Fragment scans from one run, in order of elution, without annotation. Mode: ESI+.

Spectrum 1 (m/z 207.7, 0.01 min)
67.0 ... 11
97.0 ... 17
99.8 ... 10
105.1 ... 35
107.5 ... 23
109.1 ... 12
121.5 ... 39
123.1 ... 24
127.1 ... 13
134.3 ... 17
135.2 ... 18
148.1 ... 73
151.0 ... 60
151.9 ... 47
161.0 ... 20
162.7 ... 27
163.9 ... 7
165.1 ... 32
166.1 ... 10
168.1 ... 15
178.9 ... 100
179.7 ... 38
184.9 ... 73
187.9 ... 10
189.1 ... 86
190.2 ... 86
192.0 ... 11
199.3 ... 15

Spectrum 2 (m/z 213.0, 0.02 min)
71.9 ... 5
95.0 ... 6
101.0 ... 5
113.0 ... 4
116.1 ... 6
121.1 ... 4
125.1 ... 5
129.1 ... 9
130.8 ... 9
143.3 ... 3
149.0 ... 3
152.8 ... 13
156.3 ... 7
157.2 ... 17
167.0 ... 5
171.2 ... 7
175.1 ... 8
177.2 ... 47
185.3 ... 7
195.1 ... 100
198.6 ... 7
212.9 ... 7

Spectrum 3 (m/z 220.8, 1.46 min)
81.1 ... 19
82.9 ... 13
87.9 ... 19
94.7 ... 42
106.9 ... 13
132.1 ... 35
139.1 ... 31
144.8 ... 24
146.2 ... 51
149.0 ... 73
151.0 ... 24
153.9 ... 15
160.1 ... 75
161.1 ... 85
163.0 ... 85
164.1 ... 27
165.0 ... 100
175.3 ... 63
176.1 ... 27
177.2 ... 15
179.4 ... 39
180.0 ... 21
184.3 ... 35
185.1 ... 99
193.1 ... 17
202.1 ... 43
203.1 ... 87
204.2 ... 13

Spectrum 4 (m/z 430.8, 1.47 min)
196.8 ... 27
198.9 ... 21
254.9 ... 9
256.8 ... 11
312.8 ... 46
314.7 ... 100
370.8 ... 10
372.6 ... 71

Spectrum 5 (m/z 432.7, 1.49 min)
196.8 ... 24
198.8 ... 42
200.9 ... 13
254.8 ... 12
256.8 ... 22
258.8 ... 11
312.7 ... 11
314.7 ... 100
316.6 ... 97
372.6 ... 34
374.6 ... 89

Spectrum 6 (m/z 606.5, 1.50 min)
254.7 ... 4
372.7 ... 9
374.6 ... 4
486.6 ... 4
488.5 ... 60
490.5 ... 100
546.6 ... 4
548.5 ... 19

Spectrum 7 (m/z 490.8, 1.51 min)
196.9 ... 4
198.9 ... 7
254.9 ... 16
256.8 ... 45
258.9 ... 21
370.7 ... 6
372.6 ... 85
374.6 ... 100
430.6 ... 5
432.6 ... 18

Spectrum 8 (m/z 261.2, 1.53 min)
80.9 ... 4
82.9 ... 6
100.0 ... 10
133.2 ... 4
135.0 ... 11
140.9 ... 4
142.9 ... 5
193.0 ... 3
200.8 ... 100
202.8 ... 51
215.1 ... 3
217.2 ... 7
229.1 ... 5
233.1 ... 5
234.3 ... 5
243.1 ... 34
261.1 ... 6

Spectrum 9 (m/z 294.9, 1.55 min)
90.9 ... 10
159.0 ... 58
226.8 ... 100

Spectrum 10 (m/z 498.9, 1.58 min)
226.8 ... 11
294.8 ... 6
362.6 ... 62
430.7 ... 100

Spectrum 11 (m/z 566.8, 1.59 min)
226.9 ... 4
362.6 ... 13
430.7 ... 100
498.6 ... 20

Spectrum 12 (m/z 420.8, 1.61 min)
217.0 ... 12
227.0 ... 9
284.8 ... 8
294.9 ... 8
352.0 ... 12
352.7 ... 100

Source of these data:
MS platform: LTQ Advantage Max spectrometer
Method: LTQ Advantage Max
Run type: standard
Data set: Cyanobacteria, secondary metabolites
Accession: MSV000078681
